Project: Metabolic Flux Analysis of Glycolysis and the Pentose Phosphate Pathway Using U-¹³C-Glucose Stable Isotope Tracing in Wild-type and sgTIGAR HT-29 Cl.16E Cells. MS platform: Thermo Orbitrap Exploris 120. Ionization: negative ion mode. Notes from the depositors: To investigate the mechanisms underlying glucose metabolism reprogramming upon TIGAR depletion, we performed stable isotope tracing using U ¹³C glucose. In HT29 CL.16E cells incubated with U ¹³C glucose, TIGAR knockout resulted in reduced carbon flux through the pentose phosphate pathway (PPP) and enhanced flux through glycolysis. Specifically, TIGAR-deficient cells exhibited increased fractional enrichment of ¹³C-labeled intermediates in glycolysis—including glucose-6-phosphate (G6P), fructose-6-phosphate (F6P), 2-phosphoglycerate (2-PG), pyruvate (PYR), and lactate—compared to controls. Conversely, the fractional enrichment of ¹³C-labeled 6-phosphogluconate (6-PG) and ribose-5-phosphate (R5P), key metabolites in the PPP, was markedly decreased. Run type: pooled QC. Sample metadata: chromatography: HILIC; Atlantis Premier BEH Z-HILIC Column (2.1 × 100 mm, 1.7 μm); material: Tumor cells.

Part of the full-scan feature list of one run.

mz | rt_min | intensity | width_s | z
155.0595 | 4.68 | 1.5e5 | 4 | -
111.0200 | 4.68 | 9.7e4 | 31 | -
119.0481 | 4.68 | 2.5e4 | 3 | -
95.0251 | 4.69 | 2.2e5 | 4 | -
155.0462 | 4.69 | 1.3e5 | 5 | 1
72.9932 | 4.69 | 1.0e5 | 14 | -
120.0205 | 4.69 | 8.3e4 | 14 | -
70.0299 | 4.69 | 7.9e4 | 3 | -
153.0280 | 4.69 | 6.0e4 | 2 | -
86.0248 | 4.69 | 5.5e4 | 4 | -
71.0251 | 4.69 | 3.6e4 | 3 | -
98.0248 | 4.69 | 7.6e4 | 15 | -
138.0197 | 4.69 | 2.3e4 | 51 | -
103.0532 | 4.69 | 2.2e4 | 3 | -
84.0455 | 4.70 | 1.9e5 | 3 | -
145.0268 | 4.70 | 1.9e5 | 3 | 1
75.0218 | 4.71 | 4.6e4 | 4 | -
116.0354 | 4.71 | 2.6e4 | 14 | -
85.0043 | 4.71 | 2.9e5 | 5 | 1
121.0156 | 4.71 | 2.0e5 | 7 | 1
122.0724 | 4.71 | 1.1e5 | 6 | -
105.0324 | 4.71 | 9.8e4 | 3 | -
98.0224 | 4.71 | 9.7e4 | 4 | -
91.0301 | 4.71 | 8.0e4 | 2 | -
106.0285 | 4.71 | 7.7e4 | 13 | -
131.0349 | 4.71 | 5.1e4 | 10 | -
158.9101 | 4.71 | 2.4e4 | 62 | -
107.0454 | 4.71 | 2.4e4 | 3 | -
144.0278 | 4.72 | 2.4e5 | 4 | -
73.0295 | 4.72 | 1.8e5 | 6 | 1
109.0156 | 4.72 | 1.2e5 | 11 | -
79.0176 | 4.72 | 9.7e4 | 13 | -
114.0198 | 4.73 | 1.5e5 | 2 | -
108.0315 | 4.73 | 9.1e4 | 13 | -
96.9696 | 4.73 | 8.1e4 | 3 | -
74.0275 | 4.73 | 7.0e4 | 3 | -
127.0013 | 4.73 | 2.5e4 | 4 | -
100.9337 | 4.73 | 2.4e4 | 3 | -
126.0173 | 4.73 | 2.9e4 | 5 | -
158.0347 | 4.73 | 2.3e4 | 16 | -
